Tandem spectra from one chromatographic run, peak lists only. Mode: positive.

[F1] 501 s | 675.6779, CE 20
> 50 %: 59.0500, 117.0913
10–50 %: 57.0344, 87.0446, 101.0963, 115.0756, 129.1024, 175.1333, 233.1741, 393.3479, 411.3559, 453.4125
≤ 10 %: 118.0944, 157.1213

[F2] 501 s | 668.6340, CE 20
> 50 %: 59.0500, 117.0913
10–50 %: 57.0345, 87.0447, 89.0605, 115.0759, 122.0994, 175.1326, 199.1333, 215.1275, 233.1747, 283.2635, 311.2923, 668.6329

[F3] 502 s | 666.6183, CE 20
> 50 %: 59.0500, 117.0912
10–50 %: 115.0759, 175.1329, 233.1750, 497.2721, 498.2765, 553.3344, 554.3387, 609.3973, 610.3991
≤ 10 %: 87.0447, 133.0857, 176.1361

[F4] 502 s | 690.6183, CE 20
> 50 %: 59.0501
10–50 %: 57.0344, 87.0449, 101.0966, 108.0863, 115.0759, 117.0912, 129.1024, 133.0858, 171.1376, 175.1329, 233.1748, 283.2622, 311.2946

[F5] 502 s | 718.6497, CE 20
> 50 %: 184.0734
10–50 %: 59.0501, 117.0913, 175.1327
≤ 10 %: 57.0344, 87.0446, 99.0811, 101.0966, 108.0862, 115.0758, 233.1745, 291.2164, 577.5153, 603.5332

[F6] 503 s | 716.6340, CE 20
> 50 %: 59.0501, 101.0602, 117.0915
10–50 %: 57.0344, 89.0604, 101.0965, 115.0755, 133.0862, 175.1333, 184.0735, 233.1749, 339.2887
≤ 10 %: 87.0448, 177.1123

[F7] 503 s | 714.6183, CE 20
> 50 %: 59.0500, 441.3215, 551.5074
10–50 %: 57.0343, 101.0601, 108.0862, 115.0756, 117.0914, 157.1228, 175.1329, 185.0811, 291.2171, 313.2717, 427.3047

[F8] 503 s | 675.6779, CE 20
> 50 %: 59.0500, 71.0718, 117.0913
10–50 %: 57.0343, 101.0964, 115.0756, 118.0946, 129.1025, 175.1330, 233.1751, 393.3476, 411.3566, 453.4139
≤ 10 %: 71.0751

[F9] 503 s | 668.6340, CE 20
> 50 %: 59.0501
10–50 %: 87.0447, 89.0601, 101.0966, 115.0757, 117.0913, 137.1064, 175.1325, 199.1329, 215.1279, 233.1747, 283.2633, 563.5013, 668.6251

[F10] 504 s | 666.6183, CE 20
> 50 %: 59.0500, 117.0914
10–50 %: 115.0757, 118.0944, 175.1326, 233.1746, 497.2723, 498.2761, 553.3350, 554.3350, 609.4011, 610.3993
≤ 10 %: 57.0343, 311.2931

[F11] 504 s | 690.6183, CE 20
> 50 %: 59.0500, 117.0914
10–50 %: 57.0344, 87.0449, 101.0966, 108.0860, 115.0758, 133.0862, 171.1382, 175.1331, 184.0736, 233.1751, 393.3470, 394.3514

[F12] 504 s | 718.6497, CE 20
> 50 %: 184.0733
10–50 %: 59.0500, 117.0913, 175.1328
≤ 10 %: 57.0344, 87.0446, 99.0810, 101.0966, 108.0861, 115.0757, 157.1221, 233.1744, 577.5179, 603.5347

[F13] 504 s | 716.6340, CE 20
> 50 %: 59.0501, 101.0602
10–50 %: 89.0604, 115.0756, 117.0911, 131.0884, 133.0861, 175.1333, 177.1121, 184.0733, 233.1747, 339.2911
≤ 10 %: 87.0449, 146.0938

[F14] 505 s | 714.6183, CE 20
> 50 %: 59.0500, 441.3196, 551.5024
10–50 %: 57.0343, 101.0600, 115.0751, 117.0913, 175.1329, 185.0807, 199.1325, 233.1758, 313.2758, 565.5150

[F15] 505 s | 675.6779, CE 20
> 50 %: 59.0500, 117.0914
10–50 %: 57.0344, 87.0446, 115.0755, 129.1024, 175.1324, 233.1746, 393.3472, 411.3577, 453.4136
≤ 10 %: 99.0810, 101.0963, 108.0862

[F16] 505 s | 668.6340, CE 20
> 50 %: 71.0719
10–50 %: 59.0501, 71.0753, 87.0447, 115.0757, 117.0912, 175.1322, 199.1327
≤ 10 %: 57.0345, 99.0810, 133.0860, 215.1283, 283.2604, 311.2930

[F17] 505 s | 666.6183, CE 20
> 50 %: 59.0500, 117.0914
10–50 %: 115.0755, 175.1327, 233.1741, 311.2944, 497.2714, 498.2752, 553.3362, 554.3385, 609.3948, 610.4011
≤ 10 %: 57.0344, 291.2162

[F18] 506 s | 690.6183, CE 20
> 50 %: 59.0500, 117.0913
10–50 %: 57.0345, 87.0446, 115.0761, 171.1379, 175.1328, 184.0741, 233.1758, 394.3512
≤ 10 %: 101.0967, 133.0864, 291.2170, 311.2947

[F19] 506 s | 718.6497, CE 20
> 50 %: 184.0734
10–50 %: 59.0500, 117.0913, 175.1329
≤ 10 %: 57.0344, 87.0447, 99.0810, 101.0968, 115.0758, 157.1225, 166.1276, 233.1750, 291.2168, 577.5184

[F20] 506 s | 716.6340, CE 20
> 50 %: 59.0500, 101.0602
10–50 %: 89.0603, 115.0755, 117.0914, 133.0860, 175.1327, 177.1121, 184.0737, 233.1749, 575.5030
≤ 10 %: 57.0345, 73.0292, 131.0889

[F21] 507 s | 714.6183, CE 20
> 50 %: 59.0500, 117.0915, 441.3187, 551.5004
10–50 %: 57.0346, 101.0602, 115.0757, 133.0863, 157.1224, 175.1325, 185.0812, 203.8286, 313.2728, 486.6946

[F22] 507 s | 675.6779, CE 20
> 50 %: 59.0500, 117.0913
10–50 %: 57.0345, 115.0758, 129.1024, 175.1329, 233.1750, 393.3457, 411.3571, 453.4126
≤ 10 %: 87.0446, 99.0812, 101.0966, 118.0947

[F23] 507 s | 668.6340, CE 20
> 50 %: 59.0501, 117.0914, 199.1327
10–50 %: 57.0344, 87.0451, 108.0864, 109.8781, 115.0754, 175.1335, 215.1275, 233.1751, 311.2962, 457.7810, 668.6302

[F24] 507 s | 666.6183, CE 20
> 50 %: 59.0500, 71.0718
10–50 %: 115.0754, 117.0913, 175.1330, 233.1741, 311.2933, 497.2747, 553.3364, 554.3386, 609.3945, 610.4013
≤ 10 %: 57.0344, 498.2718

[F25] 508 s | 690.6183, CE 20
> 50 %: 59.0500
10–50 %: 57.0345, 87.0449, 108.0863, 115.0754, 117.0912, 133.0861, 171.1382, 175.1328, 233.1748
≤ 10 %: 89.0603, 184.0728, 393.3467, 394.3510

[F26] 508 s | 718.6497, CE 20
> 50 %: 184.0733
10–50 %: 59.0500, 117.0913, 175.1330, 233.1742
≤ 10 %: 57.0344, 87.0448, 99.0810, 101.0966, 108.0861, 115.0757, 157.1225, 291.2180, 577.5175

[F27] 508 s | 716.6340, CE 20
> 50 %: 59.0500, 101.0602, 117.0915
10–50 %: 57.0344, 89.0602, 101.0963, 115.0756, 133.0862, 175.1329, 177.1118, 184.0733, 233.1750, 309.2817, 339.2914

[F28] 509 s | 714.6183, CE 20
> 50 %: 59.0501, 117.0914, 441.3227, 551.5046
10–50 %: 57.0344, 101.0601, 101.0965, 157.1213, 175.1334, 185.0809, 189.8499, 233.1751, 336.9448, 474.9267

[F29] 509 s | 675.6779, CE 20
> 50 %: 59.0501, 117.0913
10–50 %: 57.0345, 99.0811, 108.0863, 115.0758, 129.1024, 175.1329, 176.1364, 233.1749, 393.3472, 411.3589, 453.4146
≤ 10 %: 379.3317

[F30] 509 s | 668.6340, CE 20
> 50 %: 59.0500, 117.0914
10–50 %: 89.0604, 117.0835, 133.0858, 157.1214, 175.1328, 199.1329, 215.1271, 233.1747, 311.2939, 369.2984, 558.7188, 668.6325

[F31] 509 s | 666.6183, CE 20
> 50 %: 59.0500, 117.0913
10–50 %: 115.0758, 175.1332, 233.1748, 497.2713, 498.2746, 553.3377, 554.3373, 610.4019
≤ 10 %: 57.0343, 118.0949, 311.2942, 609.3917

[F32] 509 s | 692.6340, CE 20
> 50 %: 59.0500, 71.0720
10–50 %: 71.0754, 73.0292, 89.0604, 115.0756, 117.0913, 133.0855, 175.1326, 233.1741
≤ 10 %: 57.0345, 87.0447, 277.2167, 577.5126

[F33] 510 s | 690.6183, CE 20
> 50 %: 59.0500
10–50 %: 57.0344, 87.0448, 89.0602, 115.0754, 117.0912, 171.1378, 175.1324, 233.1745
≤ 10 %: 101.0965, 133.0864, 177.1122, 393.3448, 394.3503

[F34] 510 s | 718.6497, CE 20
> 50 %: 184.0733
10–50 %: 57.0343, 59.0500, 115.0758, 117.0913, 175.1330, 233.1747
≤ 10 %: 87.0448, 99.0810, 101.0966, 108.0859, 157.1225, 291.2171, 577.5208

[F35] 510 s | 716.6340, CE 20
> 50 %: 59.0500, 101.0602, 117.0912
10–50 %: 87.0446, 89.0603, 115.0756, 133.0860, 175.1330, 184.0731, 233.1744, 291.2162
≤ 10 %: 57.0342, 99.0808, 101.0961

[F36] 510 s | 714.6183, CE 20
> 50 %: 59.0500, 117.0915, 441.3200, 551.5024
10–50 %: 57.0344, 87.0446, 101.0599, 115.0760, 175.1330, 185.0808, 233.1747, 313.2731, 412.1798, 565.5217

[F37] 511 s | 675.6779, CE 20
> 50 %: 59.0500, 117.0913
10–50 %: 57.0345, 101.0965, 115.0757, 129.1025, 175.1332, 233.1745, 379.3295, 393.3475, 411.3589
≤ 10 %: 118.0946, 133.0860, 453.4154

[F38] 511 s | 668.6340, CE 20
> 50 %: 59.0500, 117.0914
10–50 %: 57.0346, 87.0446, 115.0758, 133.0860, 157.1223, 175.1327, 199.1329, 215.1281, 233.1743, 283.2624, 311.2940, 369.3007

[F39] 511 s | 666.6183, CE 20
> 50 %: 59.0501, 117.0913
10–50 %: 57.0344, 115.0757, 175.1328, 233.1739, 497.2732, 498.2775, 553.3358, 554.3378, 610.4011
≤ 10 %: 87.0449, 311.2937, 609.4006

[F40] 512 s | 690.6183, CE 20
> 50 %: 59.0501, 71.0700, 117.0911
10–50 %: 57.0344, 71.0744, 71.0772, 87.0447, 89.0602, 115.0761, 133.0861, 171.1377, 175.1338, 233.1743, 393.3452

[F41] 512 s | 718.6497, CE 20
> 50 %: 184.0733
10–50 %: 57.0344, 59.0500, 115.0757, 117.0912, 175.1327, 233.1746
≤ 10 %: 87.0446, 99.0810, 101.0965, 108.0863, 137.1072, 291.2159, 577.5201

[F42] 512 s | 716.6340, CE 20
> 50 %: 59.0500, 101.0602, 117.0914
10–50 %: 89.0603, 133.0857, 175.1330, 184.0730, 233.1750, 291.2163, 575.5079
≤ 10 %: 57.0344, 103.0758, 146.0938, 177.1123

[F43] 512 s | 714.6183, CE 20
> 50 %: 59.0500, 117.0914, 441.3207, 551.5015
10–50 %: 57.0344, 101.0605, 110.9988, 115.0759, 132.9390, 175.1328, 185.0811, 357.1167, 367.9333, 565.5194

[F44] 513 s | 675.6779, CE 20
> 50 %: 59.0501, 117.0913
10–50 %: 57.0344, 87.0446, 101.0966, 115.0759, 129.1024, 175.1327, 233.1750, 393.3475, 411.3580, 453.4146
≤ 10 %: 118.0949, 379.3311

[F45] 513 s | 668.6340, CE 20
> 50 %: 59.0501, 117.0913
10–50 %: 87.0449, 111.0147, 115.0756, 133.0861, 175.1328, 199.1324, 215.1294, 233.1747, 311.2946, 369.3013, 555.4744, 668.6247

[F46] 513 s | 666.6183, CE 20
> 50 %: 59.0500, 117.0914
10–50 %: 57.0344, 60.0534, 115.0756, 175.1329, 233.1748, 498.2749, 553.3331, 554.3364, 609.3970, 610.3992
≤ 10 %: 133.0864, 311.2946

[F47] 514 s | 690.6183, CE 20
> 50 %: 59.0501
10–50 %: 57.0344, 73.0293, 87.0446, 101.0966, 115.0758, 117.0913, 133.0860, 171.1381, 175.1334, 233.1746, 394.3496
≤ 10 %: 393.3469, 412.3624

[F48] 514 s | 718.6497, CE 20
> 50 %: 59.0500, 184.0733
10–50 %: 57.0344, 71.0733, 115.0756, 117.0913, 175.1331, 233.1745
≤ 10 %: 71.0685, 87.0449, 99.0809, 101.0967, 108.0860, 157.1223

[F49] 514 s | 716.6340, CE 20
> 50 %: 59.0500, 101.0602, 117.0914
10–50 %: 57.0343, 87.0448, 89.0601, 115.0758, 133.0858, 175.1319, 184.0735, 233.1743
≤ 10 %: 73.0292, 177.1121, 591.5532

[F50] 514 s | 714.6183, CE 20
> 50 %: 59.0501, 117.0910, 441.3206, 551.5058
10–50 %: 57.0345, 89.0603, 101.0602, 115.0760, 175.1333, 185.0803, 233.1761, 313.2744, 440.3430, 469.3749

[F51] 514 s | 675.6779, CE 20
> 50 %: 59.0500, 117.0913
10–50 %: 57.0344, 101.0965, 108.0863, 115.0759, 115.0871, 129.1024, 175.1329, 233.1751, 379.3316, 393.3466, 411.3580
≤ 10 %: 133.0860

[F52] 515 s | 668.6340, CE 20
> 50 %: 59.0500, 117.0919
10–50 %: 87.0446, 99.0813, 115.0760, 124.0807, 133.0867, 175.1334, 199.1328, 233.1752, 236.2268, 311.2954, 395.1778, 563.4866

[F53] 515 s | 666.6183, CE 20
> 50 %: 59.0500, 117.0913
10–50 %: 115.0758, 175.1327, 233.1749, 497.2750, 498.2762, 553.3370, 554.3356, 610.4000
≤ 10 %: 57.0344, 87.0446, 101.0968, 609.3985

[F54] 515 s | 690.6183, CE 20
> 50 %: 59.0500, 117.0913
10–50 %: 57.0344, 87.0447, 99.0808, 101.0964, 115.0757, 133.0859, 171.1380, 175.1325, 233.1742, 394.3535
≤ 10 %: 108.0864, 224.1702

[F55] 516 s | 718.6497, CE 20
> 50 %: 59.0500, 184.0734
10–50 %: 57.0344, 87.0447, 115.0757, 117.0912, 175.1327, 233.1748
≤ 10 %: 99.0810, 101.0965, 108.0864, 157.1224, 577.5168, 603.5350

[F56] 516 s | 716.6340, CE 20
> 50 %: 59.0500, 71.0704, 101.0601, 117.0912
10–50 %: 57.0344, 71.0747, 71.0774, 89.0603, 115.0759, 133.0860, 175.1326, 177.1115, 184.0727, 233.1745

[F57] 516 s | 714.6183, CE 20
> 50 %: 59.0500, 117.0914, 441.3238, 551.5036
10–50 %: 101.0604, 115.0759, 175.1328, 185.0807, 233.1744, 313.2747, 460.8867, 565.5176, 660.3473, 702.8456

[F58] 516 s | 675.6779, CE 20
> 50 %: 59.0500, 117.0914
10–50 %: 57.0345, 87.0448, 115.0755, 115.0868, 129.1023, 175.1329, 233.1745, 379.3312, 393.3480, 397.3430
≤ 10 %: 108.0859, 411.3567

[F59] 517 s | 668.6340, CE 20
> 50 %: 59.0500
10–50 %: 57.0344, 87.0449, 101.0967, 115.0755, 117.0913, 175.1328, 199.1329, 215.1273, 233.1755, 283.2637
≤ 10 %: 211.2380, 291.2163, 409.3318

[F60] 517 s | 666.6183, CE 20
> 50 %: 59.0500, 117.0913
10–50 %: 118.0946, 175.1326, 233.1742, 497.2704, 498.2763, 553.3354, 554.3387, 609.3981, 610.4011
≤ 10 %: 57.0345, 115.0755, 311.2949

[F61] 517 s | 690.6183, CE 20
> 50 %: 59.0500, 117.0913
10–50 %: 57.0344, 73.0294, 87.0449, 99.0808, 115.0758, 133.0862, 171.1383, 175.1331, 233.1739, 393.3461
≤ 10 %: 101.0966, 129.1020

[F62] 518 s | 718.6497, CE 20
> 50 %: 59.0500, 184.0733
10–50 %: 57.0344, 115.0759, 117.0913, 175.1330, 233.1747
≤ 10 %: 87.0447, 99.0809, 101.0966, 108.0860, 157.1224, 577.5170, 603.5338

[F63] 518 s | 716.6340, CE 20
> 50 %: 59.0500, 101.0602, 117.0913
10–50 %: 57.0345, 73.0291, 87.0447, 89.0603, 115.0761, 124.0803, 133.0860, 175.1332, 177.1121, 184.0737, 233.1755

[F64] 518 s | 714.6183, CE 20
> 50 %: 59.0500, 71.0697, 71.0742, 551.5051
10–50 %: 57.0343, 71.0771, 101.0603, 117.0912, 175.1328, 185.0805, 233.1752, 313.2737, 440.3410, 441.3208

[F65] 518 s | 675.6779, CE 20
> 50 %: 59.0500, 115.0870, 117.0913, 379.3316
10–50 %: 115.0758, 118.0945, 175.1331, 233.1748, 393.3499, 397.3421, 411.3555
≤ 10 %: 57.0345, 101.0966, 361.3205

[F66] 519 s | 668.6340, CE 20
> 50 %: 59.0501
10–50 %: 57.0343, 87.0450, 99.0809, 100.1127, 108.0859, 115.0759, 117.0913, 175.1331, 199.1325, 215.1284, 233.1747, 283.2633, 311.2949

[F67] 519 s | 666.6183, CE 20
> 50 %: 59.0500, 117.0914
10–50 %: 115.0759, 118.0946, 175.1330, 233.1743, 497.2719, 498.2769, 553.3370, 554.3394, 610.4009
≤ 10 %: 57.0344, 87.0447, 609.3994

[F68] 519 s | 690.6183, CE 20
> 50 %: 59.0500
10–50 %: 57.0344, 73.0293, 87.0449, 115.0755, 117.0913, 171.1380, 175.1327, 233.1757, 393.3484, 412.3621
≤ 10 %: 108.0862, 133.0862, 394.3498

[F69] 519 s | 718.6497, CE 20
> 50 %: 59.0501, 184.0733
10–50 %: 57.0344, 115.0758, 117.0914, 175.1330, 233.1743
≤ 10 %: 87.0447, 99.0810, 101.0966, 108.0861, 157.1223, 291.2159, 577.5182

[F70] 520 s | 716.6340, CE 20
> 50 %: 59.0500, 101.0602, 117.0913
10–50 %: 87.0448, 89.0603, 99.0805, 115.0755, 133.0858, 175.1331, 184.0733, 233.1745
≤ 10 %: 140.0032, 173.1168, 177.1125

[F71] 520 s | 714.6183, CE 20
> 50 %: 59.0500, 117.0913, 551.5045
10–50 %: 57.0344, 87.0443, 101.0603, 133.0859, 157.1223, 175.1323, 233.1748, 283.2623, 441.3314, 468.3753, 525.4781

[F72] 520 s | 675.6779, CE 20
> 50 %: 115.0869, 379.3318
10–50 %: 59.0501, 71.0721, 117.0913, 175.1328, 233.1747, 361.3233, 393.3482, 397.3426
≤ 10 %: 71.0755, 101.0966, 141.0661, 265.2535

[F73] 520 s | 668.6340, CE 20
> 50 %: 59.0501
10–50 %: 57.0345, 87.0445, 99.0811, 100.1126, 101.0964, 115.0759, 117.0914, 175.1330, 199.1329, 215.1281, 233.1742, 369.3011
≤ 10 %: 463.8159

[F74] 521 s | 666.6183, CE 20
> 50 %: 59.0500, 117.0913
10–50 %: 57.0346, 115.0755, 175.1331, 233.1740, 497.2726, 498.2744, 553.3341, 554.3376, 609.3967, 610.3989
≤ 10 %: 89.0601, 96.9221

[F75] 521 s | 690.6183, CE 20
> 50 %: 59.0501
10–50 %: 57.0344, 87.0447, 99.0808, 101.0964, 115.0757, 117.0913, 133.0860, 171.1378, 175.1326, 233.1746, 394.3498
≤ 10 %: 73.0291, 393.3432

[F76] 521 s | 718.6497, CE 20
> 50 %: 59.0500, 184.0734
10–50 %: 57.0345, 115.0755, 117.0912, 175.1329, 233.1755
≤ 10 %: 87.0448, 99.0810, 101.0968, 108.0861, 157.1226, 291.2157, 577.5223

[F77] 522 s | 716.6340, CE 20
> 50 %: 59.0501, 101.0601, 117.0912
10–50 %: 57.0346, 73.0293, 89.0604, 108.0864, 115.0758, 133.0861, 175.1330, 177.1120, 184.0736, 233.1748
≤ 10 %: 87.0449

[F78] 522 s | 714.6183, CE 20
> 50 %: 59.0500, 551.5048
10–50 %: 57.0347, 101.0602, 117.0914, 175.1334, 233.1747, 283.2629, 313.2757, 429.1340, 440.3419, 441.3221, 525.4803, 679.5893

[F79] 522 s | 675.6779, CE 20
> 50 %: 115.0869, 379.3317
10–50 %: 59.0500, 117.0913, 397.3424
≤ 10 %: 57.0344, 70.0660, 80.9485, 141.0660, 175.1331, 233.1748, 265.2519, 361.3204, 393.3479

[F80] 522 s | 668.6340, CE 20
> 50 %: 71.0721
10–50 %: 59.0501, 71.0755, 74.0974, 100.1124, 117.0910, 133.0860, 175.1328, 199.1322, 215.1289
≤ 10 %: 87.0453, 115.0758, 233.1755, 311.2954

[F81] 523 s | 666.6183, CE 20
> 50 %: 59.0500, 117.0914
10–50 %: 115.0756, 175.1328, 233.1742, 311.2934, 497.2716, 498.2765, 553.3383, 554.3378, 610.4003
≤ 10 %: 57.0344, 118.0949, 552.3302

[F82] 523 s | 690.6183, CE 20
> 50 %: 59.0501, 117.0914
10–50 %: 57.0345, 87.0446, 101.0965, 115.0758, 129.1026, 166.1274, 171.1382, 175.1330, 233.1739, 394.3519, 412.3615
≤ 10 %: 340.2943

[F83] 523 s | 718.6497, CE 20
> 50 %: 59.0500, 184.0733
10–50 %: 57.0344, 108.0859, 115.0757, 117.0914, 175.1329, 233.1756
≤ 10 %: 87.0447, 99.0810, 101.0965, 137.1068, 157.1220, 577.5178

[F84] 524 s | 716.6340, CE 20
> 50 %: 59.0500, 101.0602, 117.0912
10–50 %: 57.0344, 87.0448, 89.0605, 115.0758, 133.0860, 146.0942, 175.1333, 184.0732, 233.1747, 575.5029
≤ 10 %: 227.2011

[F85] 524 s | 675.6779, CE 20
> 50 %: 115.0869, 379.3319
10–50 %: 59.0500, 80.9486, 117.0912, 397.3427
≤ 10 %: 57.0344, 141.0662, 175.1333, 233.1751, 265.2523, 361.3203, 393.3488, 617.5081

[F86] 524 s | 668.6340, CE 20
> 50 %: 59.0501, 100.1126, 117.0915
10–50 %: 57.0345, 74.0608, 74.0973, 87.0449, 101.0967, 115.0760, 175.1332, 199.1328, 215.1282, 233.1755, 668.6283

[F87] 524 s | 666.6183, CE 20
> 50 %: 59.0500, 71.0730, 117.0911
10–50 %: 71.0756, 115.0759, 175.1328, 233.1740, 497.2718, 498.2757, 553.3358, 554.3378, 609.3972, 610.4011
≤ 10 %: 71.0682

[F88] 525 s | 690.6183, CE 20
> 50 %: 59.0500, 117.0913
10–50 %: 57.0344, 87.0448, 108.0864, 115.0758, 133.0862, 171.1382, 175.1329, 184.0740, 233.1749, 291.2164, 393.3469, 394.3516

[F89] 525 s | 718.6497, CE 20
> 50 %: 59.0500, 184.0734
10–50 %: 57.0344, 115.0757, 117.0913, 175.1330, 233.1747
≤ 10 %: 87.0446, 99.0809, 101.0966, 108.0863, 137.1066, 291.2163, 577.5168

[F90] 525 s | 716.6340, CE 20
> 50 %: 59.0500, 101.0602
10–50 %: 57.0345, 89.0602, 115.0757, 117.0913, 133.0859, 175.1322, 177.1122, 184.0733, 233.1747, 575.5005
≤ 10 %: 87.0450, 511.5668

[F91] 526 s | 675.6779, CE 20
> 50 %: 115.0869, 379.3318
10–50 %: 59.0500, 80.9485, 117.0914, 397.3426
≤ 10 %: 99.0810, 141.0656, 175.1329, 233.1748, 265.2527, 361.3213, 393.3470, 617.5120

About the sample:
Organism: Homo sapiens
Acquired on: Thermo Q Exactive Plus Orbitrap
This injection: clinical group: lean; material: adipose tissue; depot location: Visceral
Dataset: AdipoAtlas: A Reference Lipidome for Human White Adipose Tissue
